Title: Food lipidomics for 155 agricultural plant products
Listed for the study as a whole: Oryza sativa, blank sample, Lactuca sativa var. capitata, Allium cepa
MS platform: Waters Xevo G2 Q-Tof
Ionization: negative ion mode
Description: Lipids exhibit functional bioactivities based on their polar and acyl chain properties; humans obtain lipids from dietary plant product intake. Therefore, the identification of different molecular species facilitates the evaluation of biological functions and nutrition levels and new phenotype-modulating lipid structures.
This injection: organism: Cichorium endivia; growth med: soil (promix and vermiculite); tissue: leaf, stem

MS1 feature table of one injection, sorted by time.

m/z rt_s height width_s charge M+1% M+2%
1491.984 223 5.9e2 14 - - -
812.501 227 4.1e2 12 - - -
1496.042 231 4.8e2 20 - - -
322.722 231 2.1e2 12 - - -
695.473 235 2.7e2 23 - - -
771.516 235 2.6e2 16 - - -
813.512 237 5.6e2 12 - - -
1582.094 237 4.0e2 12 1 67 -
766.542 239 7.2e2 10 - - -
840.562 239 6.5e2 10 - - -
1469.049 239 5.2e2 17 - - -
279.232 239 3.0e2 6 - - -
1436.020 241 5.8e2 8 - - -
1465.035 241 5.3e2 11 - - -
767.536 241 4.7e2 15 - - -
1487.047 241 3.0e2 22 - - -
1479.030 244 4.1e2 9 - - -
810.537 244 3.8e2 12 - - -
180.834 244 3.0e2 13 - - -
142.885 244 1.8e2 15 - - -
124.052 244 1.7e2 15 - - -
776.548 246 7.2e2 8 - - -
977.618 246 1.7e2 13 - - -
835.567 248 5.9e2 8 - - -
1439.026 248 3.5e2 3 - - -
793.526 248 2.1e2 6 - - -
773.543 249 6.2e2 13 1 47 -
836.554 249 4.9e2 4 - - -
751.530 249 3.4e2 3 - - -
109.038 249 3.0e2 30 - - -
1443.061 249 1.8e2 10 - - -
947.602 249 1.7e2 13 - - -
737.517 250 3.2e2 10 - - -
1470.069 250 2.8e2 12 - - -
1584.107 250 1.7e2 5 - - -
758.482 251 4.2e2 5 - - -
106.039 252 1.6e2 10 - - -
1496.099 253 5.4e2 4 - - -
712.493 253 4.7e2 11 - - -
837.585 253 3.9e2 6 - - -
